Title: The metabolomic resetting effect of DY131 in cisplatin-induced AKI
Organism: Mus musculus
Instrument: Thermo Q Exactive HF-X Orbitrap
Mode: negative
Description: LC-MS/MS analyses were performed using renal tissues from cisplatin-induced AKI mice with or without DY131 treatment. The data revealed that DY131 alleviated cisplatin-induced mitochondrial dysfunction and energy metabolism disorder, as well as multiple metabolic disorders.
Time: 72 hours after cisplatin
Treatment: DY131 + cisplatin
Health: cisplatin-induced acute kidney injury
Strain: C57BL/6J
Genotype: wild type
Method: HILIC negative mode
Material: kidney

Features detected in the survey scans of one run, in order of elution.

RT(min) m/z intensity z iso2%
0.89 134.046 2.5e5 - -
0.89 179.037 1.0e5 - -
0.89 405.048 6.9e4 - -
0.89 348.965 5.6e4 - -
0.90 169.122 1.8e5 - -
0.90 845.609 1.2e5 - -
0.90 351.963 1.2e5 - -
0.90 430.242 1.1e5 - -
0.90 349.962 8.0e4 - -
0.90 802.597 7.7e4 - -
0.90 149.042 6.4e4 - -
0.90 103.039 6.2e4 - -
0.90 233.154 3.4e4 - -
0.90 339.199 3.1e4 - -
0.92 124.003 2.2e5 - -
0.92 204.050 1.4e5 - -
0.92 736.521 1.4e5 - -
0.92 84.008 7.4e4 - -
0.92 192.102 6.7e4 - -
0.92 737.477 6.4e4 - -
0.92 373.295 5.0e4 - -
0.92 130.930 3.3e4 - -
0.93 406.241 6.9e4 - -
0.93 127.002 6.2e4 - -
0.93 202.017 5.3e4 - -
0.93 206.154 4.8e4 - -
0.95 419.255 1.2e5 - -
0.95 211.047 6.7e4 - -
0.96 243.992 2.4e5 - -
0.96 167.001 2.1e5 - -
0.96 391.225 2.1e5 - -
0.96 384.257 1.9e5 - -
0.96 386.273 7.7e4 - -
0.98 382.241 1.6e5 - -
0.98 356.226 1.3e5 - -
0.98 239.030 7.5e4 - -
0.98 299.107 6.8e4 - -
0.98 234.080 4.6e4 - -
0.99 158.008 7.7e4 - -
1.01 293.175 2.7e5 - -
1.01 627.500 2.3e5 - -
1.01 795.516 2.2e5 - -
1.01 163.039 1.9e5 - -
1.01 724.523 1.7e5 - -
1.01 792.579 1.6e5 - -
1.01 236.105 1.3e5 - -
1.01 736.493 1.1e5 - -
1.01 100.003 8.1e4 - -
1.01 217.002 7.9e4 - -
1.01 912.575 5.4e4 - -
1.02 164.034 2.6e5 - -
1.02 220.064 1.8e5 - -
1.02 874.595 1.4e5 1 -
1.02 891.592 1.2e5 - -
1.02 228.051 1.1e5 - -
1.02 320.080 9.7e4 - -
1.02 742.537 9.1e4 - -
1.02 313.238 6.9e4 - -
1.02 194.012 6.3e4 - -
1.02 110.024 5.6e4 - -
1.02 226.986 4.5e4 - -
1.04 267.196 2.2e5 - -
1.04 243.196 1.5e5 - -
1.04 201.024 5.2e4 - -
1.04 229.944 3.5e4 - -
1.05 892.608 2.1e5 1 34
1.05 342.247 2.0e5 - -
1.05 721.502 1.9e5 - -
1.05 241.180 1.6e5 - -
1.05 719.487 1.4e5 - -
1.05 339.199 3.8e4 - -
1.07 869.609 1.8e5 - -
1.07 890.592 1.7e5 - -
1.07 714.506 5.3e4 - -
1.07 191.019 5.3e4 - -
1.08 228.990 4.1e4 - -
1.08 133.001 3.3e4 - -
1.10 437.074 1.4e5 - -
1.10 888.576 1.3e5 1 -
1.10 848.581 1.1e5 - -
1.10 161.045 1.1e5 - -
1.10 248.079 5.6e4 - -
1.11 325.274 2.1e5 1 -
1.11 239.164 1.3e5 - -
1.11 824.580 1.1e5 - -
1.11 183.022 5.3e4 - -
1.11 90.985 3.9e4 - -
1.13 181.016 1.3e5 - -
1.13 159.065 6.1e4 - -
1.14 220.917 1.1e5 - -
1.14 144.066 5.3e4 - -
1.16 130.022 9.3e4 - -
1.16 405.048 7.9e4 - -
1.17 867.593 1.9e5 - -
1.17 151.060 1.5e5 - -
1.17 222.914 1.2e5 - -
1.17 156.990 1.1e5 - -
1.17 825.583 7.0e4 - -
1.17 92.024 6.3e4 - -
1.17 225.149 4.1e4 - -
1.19 130.930 3.9e4 - -
1.20 112.003 2.1e5 - -
1.20 822.565 4.3e4 - -
1.22 97.040 1.4e5 - -
1.22 182.012 7.6e4 - -
1.22 202.050 7.3e4 - -
1.22 994.564 5.0e4 - -
1.22 122.599 3.2e4 - -
1.22 216.014 2.8e4 - -
1.23 123.978 2.1e5 - -
1.23 174.016 1.5e5 - -
1.23 71.013 1.3e5 - -
1.23 450.092 8.7e4 - -
1.23 775.544 6.4e4 - -
1.23 219.175 2.5e4 - -
1.25 826.594 1.5e5 1 -
1.25 870.614 6.6e4 - -
1.28 151.050 1.4e5 - -
1.28 211.071 1.2e5 - -
1.28 179.996 7.9e4 - -
1.28 193.008 3.9e4 - -
1.29 166.993 1.5e5 - -
1.29 109.941 6.2e4 - -
1.31 310.967 7.3e4 - -
1.31 103.980 3.7e4 - -
1.32 213.149 1.1e5 - -
1.34 136.942 1.6e5 - -
1.34 557.281 8.9e4 - -
1.34 127.039 8.5e4 - -
1.34 170.996 6.3e4 - -
1.36 202.995 7.9e4 - -
1.36 344.947 7.7e4 - -
1.36 264.091 6.1e4 - -
1.37 422.994 2.3e5 - -
1.37 892.578 1.9e5 1 -
1.37 346.944 1.1e5 - -
1.37 215.165 7.5e4 - -
1.37 223.047 6.4e4 - -
1.37 308.970 6.0e4 - -
1.39 420.997 2.6e5 - -
1.39 272.060 1.5e5 - -
1.39 771.516 1.1e5 - -
1.39 920.610 9.3e4 - -
1.39 289.067 8.1e4 - -
1.39 944.607 6.6e4 - -
1.40 110.698 2.4e5 - -
1.43 469.099 8.3e4 - -
1.43 239.078 5.8e4 - -
1.43 269.992 4.3e4 - -
1.46 97.040 9.4e4 - -
1.46 878.621 6.2e4 - -
1.48 110.043 7.8e4 - -
1.49 258.044 1.6e5 - -
1.49 166.050 1.3e5 - -
1.49 211.046 9.9e4 - -
1.51 179.996 6.9e4 - -
1.51 889.578 6.3e4 - -
1.51 894.621 4.4e4 - -
1.52 892.606 1.3e5 - -
1.52 179.055 1.1e5 - -
1.52 278.107 5.4e4 - -
1.52 206.154 5.1e4 - -
1.54 296.081 1.7e5 - -
1.54 86.024 1.3e5 - -
1.54 891.593 6.6e4 - -
1.54 312.171 5.3e4 - -
1.55 792.577 9.4e4 - -
1.55 195.051 6.6e4 - -
1.57 450.092 8.5e4 - -
1.57 84.008 6.5e4 - -
1.57 118.013 6.0e4 - -
1.58 222.043 7.8e4 - -
1.58 359.185 3.9e4 - -
1.60 190.053 2.6e5 - -
1.60 303.232 2.5e5 - -
1.60 309.170 2.0e5 - -
1.60 178.050 2.0e5 - -
1.60 217.065 1.2e5 - -
1.60 213.016 9.6e4 - -
1.60 208.008 4.6e4 - -
1.60 107.035 4.6e4 - -
1.60 978.572 3.5e4 - -
1.61 175.023 2.6e5 - -
1.61 253.217 2.1e5 - -
1.61 325.183 1.6e5 1 -
1.61 96.959 1.0e5 - -
1.61 227.201 9.7e4 - -
1.61 347.025 8.6e4 - -
1.61 183.102 7.6e4 - -
1.61 313.238 7.3e4 - -
1.61 399.311 5.2e4 - -
1.61 374.299 5.1e4 - -
1.61 152.985 4.6e4 - -
1.61 357.107 4.3e4 - -
1.63 112.022 2.0e5 - -
1.63 143.107 1.8e5 - -
1.63 531.271 1.5e5 - -
1.63 126.030 1.0e5 - -
1.63 484.119 9.3e4 - -
1.63 698.513 8.3e4 - -
1.63 251.201 5.1e4 - -
1.64 237.061 2.0e5 - -
1.64 736.494 2.0e5 - -
1.64 191.019 1.8e5 - -
1.64 154.036 1.1e5 - -
1.64 351.056 1.1e5 - -
1.64 121.991 1.1e5 - -
1.64 700.527 9.8e4 1 -
1.64 105.018 9.3e4 - -
1.64 127.002 7.4e4 - -
1.64 219.014 7.1e4 - -
1.64 384.254 6.7e4 - -
1.64 254.176 4.8e4 - -
1.64 216.014 4.1e4 - -
1.64 358.242 4.1e4 - -
1.64 215.014 3.9e4 - -
1.66 149.044 2.5e5 - -
1.66 144.029 1.2e5 - -
1.66 116.034 1.0e5 - -
1.66 893.610 7.4e4 - -
1.66 164.034 5.8e4 - -
1.66 160.024 5.6e4 - -
1.66 218.030 2.9e4 - -
1.67 409.272 1.6e5 1 -
1.67 293.175 9.9e4 - -
1.67 251.016 7.8e4 - -
1.67 214.017 6.9e4 - -
1.67 236.105 5.2e4 - -
1.69 187.133 2.7e5 - -
1.69 162.019 6.8e4 - -
1.69 228.990 3.3e4 - -
1.69 219.175 3.0e4 - -
1.70 510.292 1.3e5 - -
1.70 138.969 1.1e5 - -
1.72 281.051 4.8e4 - -
1.72 90.027 4.2e4 - -
1.72 908.564 3.7e4 - -
1.72 149.985 3.6e4 - -
1.72 309.046 3.0e4 - -
1.73 874.594 4.6e4 - -
1.73 339.199 4.6e4 - -
1.73 278.987 3.4e4 - -
1.75 824.580 7.9e4 - -
1.75 169.086 5.6e4 - -
1.75 363.074 3.3e4 - -
1.75 254.981 3.0e4 - -
1.75 220.917 2.8e4 - -
1.78 327.180 7.4e4 - -
1.78 224.059 6.2e4 - -
1.78 894.621 3.1e4 - -
1.79 110.024 4.9e4 - -
1.79 313.086 4.2e4 - -
1.79 170.008 4.1e4 - -
1.79 158.081 3.6e4 - -
1.79 825.582 3.0e4 - -
1.82 126.030 8.1e4 - -
1.82 331.078 5.8e4 - -
1.82 212.001 2.5e4 - -
1.84 827.598 7.3e4 - -
1.84 288.091 4.8e4 - -
1.85 184.061 1.2e5 - -
1.85 290.063 4.3e4 - -
1.85 239.999 2.4e4 - -
1.87 133.049 1.6e5 - -
1.87 279.101 1.3e5 - -
1.87 122.023 7.9e4 - -
1.87 263.043 5.4e4 - -
1.87 185.986 2.6e4 - -
1.88 170.996 7.3e4 - -
1.88 94.029 6.9e4 - -
1.88 822.565 4.9e4 - -
1.88 130.930 4.6e4 - -
1.88 725.529 4.5e4 - -
1.90 244.137 1.9e5 - -
1.90 838.559 8.8e4 - -
1.90 484.120 7.7e4 - -
1.90 235.973 2.8e4 - -
1.91 828.608 4.3e4 - -
1.91 423.095 3.1e4 - -
1.91 193.009 2.7e4 - -
1.93 187.036 1.7e5 - -
1.93 436.077 1.2e5 - -
1.93 234.033 3.9e4 - -
1.93 236.105 3.6e4 - -
1.93 804.611 3.2e4 - -
1.94 97.039 8.3e4 - -
1.94 109.941 5.0e4 - -
1.94 794.580 3.9e4 - -
1.94 90.027 2.7e4 - -
1.94 338.270 2.3e4 - -
1.96 218.068 2.9e4 - -
1.97 206.154 4.5e4 - -
1.97 199.169 3.8e4 - -
1.97 307.094 3.7e4 - -
1.97 895.623 2.4e4 - -
1.97 169.086 2.4e4 - -
1.99 242.175 2.1e5 1 -
1.99 197.031 4.4e4 - -
2.00 195.086 5.8e4 - -
2.00 336.254 2.6e4 - -
2.04 804.611 4.9e4 - -
2.04 78.918 3.1e4 - -
2.05 843.594 2.4e5 - -
2.05 112.050 1.8e5 - -
2.05 241.012 1.2e5 - -
2.05 149.968 8.1e4 - -
2.05 165.055 7.7e4 - -
2.05 803.601 5.8e4 - -
2.05 393.049 3.7e4 - -
2.05 310.174 2.2e4 - -
2.07 156.000 6.3e4 - -
2.07 213.112 5.7e4 - -
2.07 468.104 4.1e4 - -
2.07 167.118 3.6e4 - -
2.08 96.975 2.3e5 - -
2.08 700.527 5.8e4 - -
2.08 870.616 5.5e4 - -
2.08 423.095 3.9e4 - -
2.08 162.040 3.8e4 - -
2.08 326.187 3.3e4 - -
2.08 228.990 3.0e4 - -
2.10 772.527 9.2e4 - -
2.10 240.019 6.8e4 - -
2.10 467.085 5.2e4 - -
2.10 698.513 4.3e4 - -
2.11 85.003 1.9e5 - -
2.11 508.275 1.8e5 - -
2.11 768.545 1.3e5 - -
2.11 820.599 1.0e5 - -
2.11 164.034 9.0e4 - -
2.11 177.979 6.5e4 - -
2.11 160.024 4.6e4 - -
2.11 91.029 3.3e4 - -
2.13 225.149 8.4e4 - -
2.14 481.257 4.5e4 - -
2.14 324.077 3.4e4 - -
2.14 193.008 3.3e4 - -
2.14 265.075 3.2e4 - -
2.14 169.086 2.9e4 - -
2.16 130.013 1.2e5 - -
2.17 103.980 5.6e4 - -
2.17 218.068 4.3e4 - -
2.19 172.035 1.5e5 - -
2.19 215.041 7.6e4 - -
2.20 97.003 2.7e5 - -
2.20 112.014 2.2e5 - -
2.20 96.008 1.5e5 - -
2.20 93.972 1.3e5 - -
2.20 306.065 4.5e4 - -
2.22 80.964 9.7e4 - -
2.22 173.117 7.9e4 - -
2.23 238.075 1.0e5 - -
2.23 327.232 8.9e4 - -
2.23 165.018 7.2e4 - -
2.23 127.002 6.5e4 - -
2.23 261.025 6.4e4 - -
2.23 293.051 4.6e4 - -
2.23 699.514 3.2e4 - -
2.25 484.120 7.5e4 - -
2.25 930.571 5.1e4 - -
2.26 278.051 2.2e5 - -
2.26 802.596 1.1e5 1 -
2.26 741.526 1.1e5 - -
2.26 279.035 9.3e4 - -
2.26 207.044 9.2e4 - -
2.26 199.169 3.7e4 - -
2.26 249.062 3.6e4 - -
2.28 742.538 1.6e5 - -
2.31 93.008 7.9e4 - -
2.31 182.003 3.0e4 - -
2.32 265.056 7.6e4 - -
2.32 743.543 7.2e4 - -
2.32 218.067 3.6e4 - -
2.34 221.154 2.6e4 - -
2.35 158.060 4.7e4 - -
2.35 701.532 2.4e4 - -
2.37 283.083 5.9e4 - -
2.37 322.114 4.0e4 - -
2.37 167.118 2.8e4 - -
2.38 164.001 2.1e5 - -
2.38 714.506 1.5e5 1 -
2.38 136.942 1.4e5 - -
2.38 846.621 9.5e4 - -
2.38 472.852 6.0e4 - -
2.38 234.033 5.9e4 - -
2.38 499.246 4.5e4 - -
2.38 384.257 2.1e4 - -
2.40 790.562 1.6e5 1 -
2.40 470.854 8.8e4 - -
2.40 191.978 6.8e4 - -
2.40 250.056 5.8e4 - -
2.40 266.106 4.4e4 - -
2.40 282.251 4.1e4 - -
2.40 930.572 2.8e4 - -
2.40 712.491 2.7e4 - -
2.41 359.186 6.4e4 - -
2.41 364.052 5.9e4 - -
2.41 718.538 4.3e4 - -
2.41 605.405 3.6e4 - -
2.41 381.078 3.5e4 - -
